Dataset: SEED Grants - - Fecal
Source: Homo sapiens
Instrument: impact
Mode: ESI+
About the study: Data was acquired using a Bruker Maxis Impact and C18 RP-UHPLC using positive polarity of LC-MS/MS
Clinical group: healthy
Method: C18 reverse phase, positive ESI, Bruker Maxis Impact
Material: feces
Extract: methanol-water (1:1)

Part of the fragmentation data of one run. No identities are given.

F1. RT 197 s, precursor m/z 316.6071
m/z | Relative intensity
98.9753 | 719
105.0321 | 281
110.9753 | 266
128.9868 | 290
149.0616 | 657
159.0826 | 451
167.0716 | 620
181.0504 | 999
187.0763 | 447
249.1154 | 739

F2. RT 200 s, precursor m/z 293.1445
m/z | Relative intensity
133.0656 | 308
147.0812 | 141
160.9924 | 218
161.0644 | 95
179.0030 | 466
181.0499 | 146
197.0130 | 635
215.0242 | 999
216.0293 | 149
291.1197 | 221

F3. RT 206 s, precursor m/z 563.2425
m/z | Relative intensity
227.0610 | 50
245.0721 | 142
263.0822 | 203
267.1589 | 57
285.1332 | 30
301.0991 | 429
302.1014 | 59
319.1094 | 999
320.1122 | 128
563.2435 | 62

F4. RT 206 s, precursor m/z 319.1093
m/z | Relative intensity
98.9754 | 245
167.0360 | 143
167.0715 | 999
168.0751 | 154
190.0400 | 199
196.0981 | 305
216.0570 | 246
240.0852 | 687
245.0378 | 176
245.0707 | 225

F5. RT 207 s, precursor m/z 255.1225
m/z | Relative intensity
138.1160 | 240
151.1230 | 82
167.1193 | 112
207.1880 | 301
234.9555 | 170
235.1824 | 999
236.1844 | 154
253.1417 | 79
253.1927 | 401
255.1234 | 80

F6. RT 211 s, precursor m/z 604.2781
m/z | Relative intensity
227.0614 | 87
245.0723 | 290
246.0756 | 28
263.0830 | 468
264.0864 | 46
281.0938 | 24
415.1686 | 999
416.1723 | 202
417.1731 | 41
433.1792 | 38

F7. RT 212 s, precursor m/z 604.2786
m/z | Relative intensity
227.0613 | 90
245.0721 | 303
246.0756 | 28
263.0828 | 547
264.0862 | 52
281.0935 | 27
415.1683 | 999
416.1719 | 203
417.1732 | 40
433.1788 | 40

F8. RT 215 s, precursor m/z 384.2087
m/z | Relative intensity
89.0608 | 202
133.0873 | 128
177.1136 | 91
251.0831 | 110
258.1383 | 153
277.0993 | 92
381.2001 | 99
381.7015 | 242
382.2021 | 148
384.2094 | 999

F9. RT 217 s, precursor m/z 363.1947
m/z | Relative intensity
167.0717 | 59
219.0811 | 31
233.0948 | 114
247.1082 | 31
301.0980 | 41
345.1831 | 341
346.1874 | 64
347.2005 | 36
361.2152 | 42
363.1949 | 999

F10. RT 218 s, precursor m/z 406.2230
m/z | Relative intensity
89.0605 | 115
133.0873 | 135
177.1134 | 79
207.0571 | 63
225.1492 | 103
251.0831 | 71
403.2165 | 149
403.7171 | 173
404.2165 | 63
406.2233 | 999

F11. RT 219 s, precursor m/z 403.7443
m/z | Relative intensity
89.0610 | 863
133.0872 | 999
177.1145 | 637
207.0565 | 392
218.1049 | 320
233.0755 | 528
240.1160 | 350
251.0833 | 591
277.0984 | 636
381.2025 | 447

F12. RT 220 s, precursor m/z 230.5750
m/z | Relative intensity
77.0402 | 109
95.0505 | 125
105.0354 | 959
106.0387 | 100
149.0617 | 360
160.9935 | 297
179.0041 | 549
197.0150 | 873
215.0257 | 999
216.0290 | 93

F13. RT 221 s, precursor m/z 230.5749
m/z | Relative intensity
77.0401 | 107
95.0504 | 130
105.0353 | 999
106.0385 | 106
149.0618 | 406
160.9936 | 277
179.0043 | 557
197.0152 | 842
215.0259 | 941
216.0293 | 88

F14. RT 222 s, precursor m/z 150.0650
m/z | Relative intensity
77.0400 | 242
95.0504 | 247
105.0362 | 999
106.0395 | 87

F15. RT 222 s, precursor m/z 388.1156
m/z | Relative intensity
105.0351 | 242
153.0567 | 130
160.9929 | 86
179.0040 | 185
181.0518 | 999
185.0846 | 93
197.0145 | 294
215.0261 | 418
267.0576 | 238
285.0686 | 286

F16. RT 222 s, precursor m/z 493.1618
m/z | Relative intensity
181.0520 | 999
182.0558 | 108
185.0832 | 138
197.0151 | 101
215.0256 | 152
224.0553 | 107
267.0579 | 236
285.0686 | 292
388.1162 | 227
403.0970 | 97

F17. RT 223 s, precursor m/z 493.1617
m/z | Relative intensity
181.0517 | 999
182.0551 | 98
185.0831 | 144
197.0146 | 116
215.0254 | 152
224.0546 | 100
267.0576 | 240
285.0680 | 298
388.1155 | 213
403.0962 | 93

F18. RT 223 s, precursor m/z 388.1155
m/z | Relative intensity
105.0349 | 262
153.0558 | 131
179.0039 | 203
181.0517 | 999
182.0549 | 93
185.0836 | 122
197.0147 | 287
215.0253 | 367
267.0578 | 249
285.0672 | 255

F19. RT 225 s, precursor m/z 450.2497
m/z | Relative intensity
89.0608 | 71
133.0877 | 69
144.0788 | 44
177.1141 | 55
231.0935 | 45
233.0772 | 54
447.2417 | 267
447.7450 | 174
448.2481 | 73
450.2499 | 999

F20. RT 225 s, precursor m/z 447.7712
m/z | Relative intensity
89.0611 | 763
133.0868 | 999
144.0784 | 307
177.1137 | 592
181.0503 | 297
218.1019 | 287
233.0792 | 898
234.0844 | 548
235.0861 | 633
251.0845 | 304

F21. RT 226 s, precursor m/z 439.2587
m/z | Relative intensity
89.0604 | 72
133.0878 | 77
177.1132 | 45
181.0515 | 77
231.1007 | 111
233.0811 | 999
234.0841 | 64
301.0992 | 119
319.1145 | 38
437.2578 | 269

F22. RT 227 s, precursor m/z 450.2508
m/z | Relative intensity
89.0606 | 449
133.0876 | 337
181.0513 | 483
233.0801 | 488
289.1064 | 420
301.0995 | 468
447.2111 | 295
447.2473 | 539
448.2453 | 342
450.2505 | 999

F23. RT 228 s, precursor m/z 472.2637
m/z | Relative intensity
89.0602 | 68
133.0874 | 65
177.1145 | 41
233.0818 | 63
261.1122 | 45
265.1452 | 48
469.2560 | 250
469.7545 | 141
470.2597 | 68
472.2640 | 999

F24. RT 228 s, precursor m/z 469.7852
m/z | Relative intensity
89.0604 | 592
133.0876 | 737
144.0784 | 265
177.1130 | 371
233.0782 | 273
262.1253 | 188
344.1791 | 367
447.1003 | 349
467.2685 | 999
468.2629 | 444

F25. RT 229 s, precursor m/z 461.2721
m/z | Relative intensity
89.0605 | 674
133.0879 | 630
177.1168 | 186
233.0811 | 999
245.0721 | 153
249.1505 | 277
251.1648 | 476
261.1049 | 207
263.0844 | 186
459.2581 | 231

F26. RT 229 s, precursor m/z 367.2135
m/z | Relative intensity
197.0149 | 90
215.0256 | 101
251.1283 | 92
321.0182 | 66
349.2038 | 233
350.2041 | 59
365.1576 | 67
365.1984 | 315
365.2440 | 46
367.2144 | 999

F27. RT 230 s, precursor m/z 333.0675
m/z | Relative intensity
105.0348 | 179
149.0621 | 268
191.0614 | 202
197.0144 | 202
209.0731 | 412
215.0262 | 185
257.1317 | 550
285.1253 | 200
331.2135 | 310
333.0683 | 999

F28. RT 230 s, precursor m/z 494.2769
m/z | Relative intensity
89.0605 | 44
133.0869 | 45
144.0789 | 26
166.0933 | 17
177.1138 | 42
277.1014 | 12
491.2697 | 124
491.7715 | 81
492.2753 | 67
494.2775 | 999

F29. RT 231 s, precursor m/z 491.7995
m/z | Relative intensity
89.0603 | 674
133.0877 | 999
144.0790 | 370
166.0926 | 169
177.1144 | 772
221.1405 | 165
293.1553 | 183
303.1472 | 183
489.2746 | 210
490.2712 | 182

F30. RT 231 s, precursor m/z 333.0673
m/z | Relative intensity
149.0629 | 303
191.0630 | 173
209.0727 | 258
215.0251 | 215
243.1157 | 211
257.1322 | 617
285.1280 | 366
327.1443 | 183
331.1548 | 174
333.0672 | 999

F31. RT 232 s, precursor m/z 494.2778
m/z | Relative intensity
89.0621 | 59
128.0722 | 44
133.0873 | 68
423.0463 | 42
474.3642 | 271
475.3680 | 86
491.2691 | 134
491.7702 | 56
492.2739 | 40
494.2777 | 999

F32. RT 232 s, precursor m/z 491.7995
m/z | Relative intensity
89.0612 | 99
128.0726 | 103
133.0866 | 193
177.1147 | 147
207.0353 | 109
225.0470 | 132
423.0475 | 124
474.3633 | 999
475.3666 | 239
489.2704 | 112

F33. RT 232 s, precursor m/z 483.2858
m/z | Relative intensity
180.1042 | 158
207.0364 | 226
225.0466 | 227
277.1079 | 187
285.1038 | 177
357.1870 | 197
358.1922 | 214
359.2018 | 999
481.2471 | 369
481.2809 | 369

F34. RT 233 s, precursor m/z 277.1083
m/z | Relative intensity
98.9770 | 213
175.0281 | 106
189.0259 | 294
207.0351 | 872
209.0730 | 121
211.0789 | 130
225.0464 | 930
234.9541 | 392
252.9652 | 129
277.1086 | 999

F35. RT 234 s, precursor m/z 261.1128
m/z | Relative intensity
91.0551 | 212
105.0709 | 133
189.1386 | 127
191.0607 | 120
204.0941 | 117
209.0740 | 184
225.0482 | 141
246.1393 | 999
247.1429 | 140
257.0640 | 111

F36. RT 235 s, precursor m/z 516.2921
m/z | Relative intensity
133.0884 | 153
135.1187 | 147
193.1614 | 154
207.0356 | 105
211.1718 | 173
225.0458 | 108
305.1398 | 159
513.2823 | 131
514.2889 | 105
516.2917 | 999

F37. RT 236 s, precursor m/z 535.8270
m/z | Relative intensity
89.0611 | 689
133.0878 | 999
144.0797 | 405
166.0930 | 308
177.1140 | 560
221.1426 | 158
277.0995 | 265
323.1508 | 253
347.1708 | 246
533.2942 | 416

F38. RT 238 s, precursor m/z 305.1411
m/z | Relative intensity
179.0045 | 114
203.0628 | 88
215.0261 | 213
241.0781 | 121
259.0897 | 242
261.1060 | 91
277.1015 | 185
290.2157 | 132
303.2104 | 99
305.1412 | 999

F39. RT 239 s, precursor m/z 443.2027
m/z | Relative intensity
233.0813 | 200
237.1127 | 63
241.0783 | 254
259.0900 | 800
260.0921 | 100
277.1008 | 999
278.1057 | 105
295.1117 | 67
428.3241 | 256
443.2018 | 138

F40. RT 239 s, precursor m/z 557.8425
m/z | Relative intensity
89.0603 | 544
102.0691 | 128
133.0875 | 999
144.0791 | 413
166.0919 | 215
177.1152 | 463
277.0998 | 197
357.1640 | 128
555.3301 | 124
556.2870 | 137

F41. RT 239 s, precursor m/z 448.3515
m/z | Relative intensity
128.0730 | 89
161.1355 | 24
273.2265 | 29
428.3246 | 123
429.3283 | 32
430.3406 | 999
431.3441 | 310
432.3484 | 46

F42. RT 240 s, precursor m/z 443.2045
m/z | Relative intensity
128.0733 | 247
233.0833 | 275
259.0903 | 43
261.1075 | 57
277.1004 | 58
428.3243 | 999
429.3284 | 94
430.3399 | 506
441.2202 | 61
441.2666 | 53

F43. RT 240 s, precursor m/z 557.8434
m/z | Relative intensity
89.0614 | 793
128.1458 | 343
133.0886 | 999
177.1158 | 501
335.1889 | 396
385.1966 | 398
555.2854 | 408
555.3497 | 405
556.2723 | 432
556.3231 | 357

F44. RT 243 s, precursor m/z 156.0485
m/z | Relative intensity
91.0572 | 111
115.0570 | 176
117.0726 | 999
118.0808 | 408
119.0295 | 102
119.0821 | 69
128.0337 | 331
137.0398 | 102
145.0686 | 79
145.1054 | 164

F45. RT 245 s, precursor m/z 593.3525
m/z | Relative intensity
343.1761 | 639
344.1835 | 999
345.1866 | 216
346.1895 | 26
468.2639 | 239
469.2707 | 212
470.2749 | 61
591.3360 | 46
593.3520 | 416

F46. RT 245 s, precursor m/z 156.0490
m/z | Relative intensity
91.0558 | 64
115.0574 | 229
117.0734 | 999
118.0805 | 677
119.0291 | 66
119.0829 | 70
128.0350 | 406
129.0755 | 54
137.0398 | 91
145.1048 | 183

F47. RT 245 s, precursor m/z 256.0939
m/z | Relative intensity
107.0523 | 151
117.0730 | 618
145.1056 | 999
163.0803 | 600
173.1019 | 146
175.0481 | 208
191.1125 | 557
193.0607 | 300
211.0711 | 160
234.9567 | 157

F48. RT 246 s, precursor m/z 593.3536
m/z | Relative intensity
343.1771 | 488
344.1842 | 721
345.1915 | 590
346.1950 | 101
468.2656 | 149
469.2722 | 149
470.2811 | 999
471.2845 | 229
591.3387 | 48
593.3537 | 265

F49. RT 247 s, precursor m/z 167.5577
m/z | Relative intensity
77.0408 | 75
84.9627 | 999
102.9734 | 172
105.0413 | 131
115.0617 | 46
117.0740 | 172
118.0807 | 107
128.0362 | 127
145.1071 | 46
163.0336 | 69

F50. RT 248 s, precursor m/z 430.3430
m/z | Relative intensity
100.0783 | 19
128.0735 | 180
129.0770 | 14
140.1111 | 18
156.1063 | 16
161.1366 | 34
255.2180 | 31
273.2285 | 31
412.3326 | 13
430.3431 | 999

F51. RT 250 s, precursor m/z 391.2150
m/z | Relative intensity
227.1337 | 23
235.0993 | 24
251.1323 | 21
373.2047 | 25
389.2574 | 999
391.2159 | 212

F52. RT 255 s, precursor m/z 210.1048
m/z | Relative intensity
84.9611 | 226
95.0510 | 100
105.0360 | 999
106.0416 | 140
138.9660 | 138
149.0620 | 590
156.9761 | 152
174.9876 | 614
176.9859 | 87
184.9711 | 117

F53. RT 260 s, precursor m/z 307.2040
m/z | Relative intensity
105.0712 | 55
122.0983 | 699
123.1016 | 65
126.0926 | 64
164.1099 | 139
182.1199 | 999
183.1233 | 108
247.1837 | 179
289.2321 | 113
290.2197 | 60

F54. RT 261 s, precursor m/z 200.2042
m/z | Relative intensity
115.0076 | 79
138.9650 | 146
140.9600 | 228
156.9762 | 235
158.9726 | 310
168.9714 | 90
174.9864 | 639
176.9821 | 999
182.1941 | 176
194.9933 | 283

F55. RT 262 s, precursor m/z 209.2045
m/z | Relative intensity
95.0590 | 56
105.0347 | 370
107.0876 | 40
139.1243 | 82
149.0620 | 130
152.1334 | 475
153.1383 | 37
165.1414 | 83
174.9867 | 107
209.2043 | 999

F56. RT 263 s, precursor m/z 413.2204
m/z | Relative intensity
124.1154 | 58
206.1573 | 101
211.0989 | 53
224.1667 | 52
396.2807 | 61
410.3010 | 214
411.2066 | 152
411.2421 | 120
411.2961 | 151
413.2214 | 999

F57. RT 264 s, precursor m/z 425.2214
m/z | Relative intensity
136.0780 | 79
161.1348 | 53
209.0810 | 57
273.2231 | 49
410.3127 | 74
422.2593 | 60
423.2058 | 209
423.2426 | 198
423.2882 | 101
425.2209 | 999

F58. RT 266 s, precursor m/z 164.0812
m/z | Relative intensity
77.0402 | 182
84.9610 | 46
95.0496 | 147
96.0540 | 24
105.0355 | 999
106.0394 | 79

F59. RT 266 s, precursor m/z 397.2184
m/z | Relative intensity
149.0614 | 90
212.1118 | 30
254.1194 | 24
257.1070 | 31
272.1325 | 999
273.1360 | 157
377.2806 | 29
395.2088 | 43
395.2515 | 40
395.2960 | 140

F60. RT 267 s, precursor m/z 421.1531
m/z | Relative intensity
109.1031 | 7
197.0161 | 7
229.0734 | 13
294.1133 | 7
333.0978 | 11
406.2803 | 15
418.2584 | 9
419.2108 | 34
419.2485 | 61
421.1535 | 999
